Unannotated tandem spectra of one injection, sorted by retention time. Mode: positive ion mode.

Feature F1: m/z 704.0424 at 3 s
#1 (602.015,44)
#2 (644.009,999)
#3 (645.010,192)
#4 (646.024,54)

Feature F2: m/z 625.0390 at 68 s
#1 (393.970,28)
#2 (455.988,24)
#3 (475.995,22)
#4 (477.989,42)
#5 (540.005,111)
#6 (541.008,21)
#7 (558.018,36)
#8 (622.029,999)
#9 (623.031,200)

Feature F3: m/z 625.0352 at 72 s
#1 (393.970,22)
#2 (475.994,28)
#3 (477.990,44)
#4 (540.007,119)
#5 (558.016,37)
#6 (622.029,999)
#7 (623.033,178)

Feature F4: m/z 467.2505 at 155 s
#1 (84.080,13)
#2 (130.087,15)
#3 (191.116,46)
#4 (193.134,20)
#5 (252.170,68)
#6 (275.172,22)
#7 (296.161,34)
#8 (316.202,18)
#9 (318.217,129)
#10 (319.223,23)
#11 (320.197,15)
#12 (320.233,15)
#13 (335.245,14)
#14 (336.231,14)
#15 (344.192,12)
#16 (362.207,192)
#17 (363.212,57)
#18 (364.218,21)
#19 (379.266,41)
#20 (380.222,49)
#21 (381.218,15)
#22 (381.251,31)
#23 (421.245,29)
#24 (423.260,92)
#25 (424.266,26)
#26 (425.239,103)
#27 (426.242,26)
#28 (467.250,999)

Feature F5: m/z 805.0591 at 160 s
#1 (86.045,55)
#2 (130.086,55)
#3 (184.037,523)
#4 (213.129,57)
#5 (644.010,999)
#6 (645.015,102)

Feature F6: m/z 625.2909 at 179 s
#1 (393.971,31)
#2 (413.977,20)
#3 (455.985,24)
#4 (475.994,34)
#5 (477.989,53)
#6 (540.006,118)
#7 (541.008,30)
#8 (558.018,40)
#9 (622.029,999)
#10 (623.032,293)

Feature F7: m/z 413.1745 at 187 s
#1 (84.082,57)
#2 (86.094,90)
#3 (134.059,84)
#4 (162.090,403)
#5 (163.093,62)
#6 (174.090,158)
#7 (175.095,52)
#8 (176.074,50)
#9 (176.105,81)
#10 (188.104,94)
#11 (189.111,72)
#12 (190.089,48)
#13 (190.120,239)
#14 (191.124,58)
#15 (201.116,78)
#16 (202.122,492)
#17 (204.106,55)
#18 (204.138,372)
#19 (215.124,75)
#20 (220.128,47)
#21 (232.131,587)
#22 (233.135,80)
#23 (250.143,999)
#24 (251.146,111)
#25 (277.113,49)
#26 (305.170,44)
#27 (336.166,78)
#28 (343.139,57)

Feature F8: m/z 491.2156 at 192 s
#1 (81.034,55)
#2 (116.070,105)
#3 (120.076,68)
#4 (129.101,72)
#5 (201.123,85)
#6 (206.117,65)
#7 (210.126,999)
#8 (211.134,91)
#9 (219.145,68)
#10 (229.108,68)
#11 (236.103,85)
#12 (261.122,52)
#13 (299.139,94)
#14 (341.148,77)
#15 (343.079,53)
#16 (384.198,52)
#17 (386.170,175)
#18 (387.181,58)
#19 (427.183,65)
#20 (489.196,55)

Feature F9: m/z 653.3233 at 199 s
#1 (84.079,34)
#2 (130.084,41)
#3 (147.075,103)
#4 (152.079,34)
#5 (156.077,38)
#6 (187.107,37)
#7 (194.116,55)
#8 (213.126,34)
#9 (239.138,210)
#10 (285.136,39)
#11 (333.190,63)
#12 (336.192,80)
#13 (354.177,34)
#14 (358.172,34)
#15 (361.182,79)
#16 (362.178,40)
#17 (378.208,41)
#18 (379.214,35)
#19 (462.222,36)
#20 (479.264,45)
#21 (490.231,54)
#22 (491.220,35)
#23 (507.250,46)
#24 (525.266,92)
#25 (526.280,61)
#26 (594.275,48)
#27 (636.302,44)
#28 (653.325,999)

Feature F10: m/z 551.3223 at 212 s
#1 (84.079,68)
#2 (116.070,113)
#3 (120.080,69)
#4 (146.082,129)
#5 (180.098,39)
#6 (191.072,110)
#7 (248.131,94)
#8 (259.164,76)
#9 (260.165,37)
#10 (263.134,51)
#11 (287.164,68)
#12 (361.268,72)
#13 (549.261,54)
#14 (551.324,999)

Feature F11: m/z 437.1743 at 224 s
#1 (114.090,50)
#2 (335.130,52)
#3 (346.074,57)
#4 (348.083,65)
#5 (349.073,107)
#6 (350.072,60)
#7 (366.094,66)
#8 (367.096,54)
#9 (378.096,999)
#10 (379.106,221)
#11 (420.142,215)
#12 (421.145,179)
#13 (434.174,52)
#14 (437.177,100)

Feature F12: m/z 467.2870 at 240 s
#1 (84.079,131)
#2 (126.053,50)
#3 (129.100,226)
#4 (138.051,77)
#5 (141.101,55)
#6 (156.080,102)
#7 (194.117,999)
#8 (195.122,122)
#9 (196.133,181)
#10 (209.126,54)
#11 (237.125,155)
#12 (238.120,53)
#13 (239.135,190)
#14 (240.141,100)
#15 (265.116,89)
#16 (294.146,51)
#17 (305.185,65)
#18 (332.194,61)
#19 (350.207,753)
#20 (351.213,253)
#21 (368.213,140)
#22 (369.222,66)
#23 (420.297,65)
#24 (422.294,78)
#25 (448.266,50)
#26 (449.267,85)
#27 (450.260,128)
#28 (467.286,710)

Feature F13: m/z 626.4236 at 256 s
#1 (475.994,21)
#2 (476.992,20)
#3 (478.989,32)
#4 (541.010,104)
#5 (559.014,48)
#6 (622.031,47)
#7 (623.031,999)
#8 (624.034,233)

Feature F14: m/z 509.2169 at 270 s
#1 (147.116,40)
#2 (184.072,48)
#3 (411.252,999)
#4 (412.252,236)
#5 (413.257,49)
#6 (429.261,246)
#7 (430.264,74)

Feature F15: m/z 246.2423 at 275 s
#1 (88.074,49)
#2 (202.213,65)
#3 (228.231,173)
#4 (229.233,87)
#5 (246.243,999)

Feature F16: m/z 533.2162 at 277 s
#1 (142.938,999)
#2 (144.933,41)
#3 (413.265,215)
#4 (415.317,124)
#5 (416.320,44)
#6 (417.240,72)
#7 (419.254,42)
#8 (436.259,45)
#9 (533.217,230)

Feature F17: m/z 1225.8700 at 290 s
#1 (337.251,35)
#2 (338.255,27)
#3 (355.263,796)
#4 (356.266,206)
#5 (357.271,27)
#6 (373.274,999)
#7 (374.276,271)
#8 (375.278,32)
#9 (391.286,135)
#10 (392.286,26)
#11 (409.294,24)
#12 (817.582,37)
#13 (818.579,21)

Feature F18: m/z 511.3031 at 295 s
#1 (511.234,29)
#2 (511.304,999)

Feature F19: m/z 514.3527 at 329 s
#1 (395.226,201)
#2 (396.227,56)
#3 (413.187,55)
#4 (413.237,679)
#5 (414.244,50)
#6 (429.231,253)
#7 (430.233,92)
#8 (431.249,799)
#9 (432.251,106)
#10 (447.241,236)
#11 (448.242,112)
#12 (449.200,48)
#13 (449.260,901)
#14 (450.256,113)
#15 (465.254,548)
#16 (466.255,181)
#17 (467.268,780)
#18 (484.342,58)
#19 (493.242,48)
#20 (495.266,83)
#21 (514.354,999)

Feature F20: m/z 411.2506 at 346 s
#1 (173.133,25)
#2 (411.251,999)

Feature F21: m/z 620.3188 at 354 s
#1 (125.993,35)
#2 (274.931,32)
#3 (287.950,40)
#4 (289.940,52)
#5 (290.928,34)
#6 (311.951,32)
#7 (329.958,48)
#8 (331.953,111)
#9 (333.951,36)
#10 (349.965,32)
#11 (351.960,76)
#12 (353.957,36)
#13 (354.940,32)
#14 (373.964,37)
#15 (391.974,33)
#16 (393.972,218)
#17 (395.965,35)
#18 (413.977,153)
#19 (415.972,123)
#20 (416.953,40)
#21 (455.986,137)
#22 (457.983,70)
#23 (475.995,181)
#24 (477.990,317)
#25 (478.991,49)
#26 (540.007,999)
#27 (541.007,125)
#28 (558.015,316)

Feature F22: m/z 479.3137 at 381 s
#1 (190.167,30)
#2 (479.313,999)

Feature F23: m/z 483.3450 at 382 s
#1 (481.334,112)
#2 (483.345,999)

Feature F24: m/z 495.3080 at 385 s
#1 (164.107,49)
#2 (184.072,383)
#3 (313.273,43)
#4 (327.196,47)
#5 (493.299,160)
#6 (495.308,999)

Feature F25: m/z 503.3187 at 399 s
#1 (445.312,206)
#2 (446.324,31)
#3 (459.246,47)
#4 (465.331,81)
#5 (501.300,114)
#6 (503.320,999)

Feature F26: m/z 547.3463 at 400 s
#1 (428.286,29)
#2 (489.340,131)
#3 (490.338,28)
#4 (547.345,999)

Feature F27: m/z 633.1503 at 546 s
#1 (80.948,45)
#2 (184.892,56)
#3 (223.066,48)
#4 (267.007,41)
#5 (357.070,69)
#6 (633.151,999)

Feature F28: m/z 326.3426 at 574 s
#1 (74.060,107)
#2 (220.866,54)
#3 (230.866,62)
#4 (233.899,65)
#5 (243.887,73)
#6 (284.333,55)
#7 (326.341,999)

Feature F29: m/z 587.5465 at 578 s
#1 (184.887,31)
#2 (587.548,999)

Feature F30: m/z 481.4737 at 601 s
#1 (184.889,46)
#2 (198.188,87)
#3 (215.210,51)
#4 (225.233,146)
#5 (226.216,999)
#6 (227.219,136)
#7 (243.244,147)
#8 (254.247,57)
#9 (281.293,163)
#10 (282.279,872)
#11 (283.282,191)
#12 (299.302,130)
#13 (310.318,44)
#14 (481.474,44)

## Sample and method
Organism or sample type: Mus musculus
Mass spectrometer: maXis
This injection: latitude and longitude as deposited: 34.15 N, 118.14 W; genotype: ChAT-Cre; treatment: control (no stimulation); method: C18 UHPLC maXis positive; time: post-injection day 1; extract: 50% methanol; material: fecal pellet
Dataset: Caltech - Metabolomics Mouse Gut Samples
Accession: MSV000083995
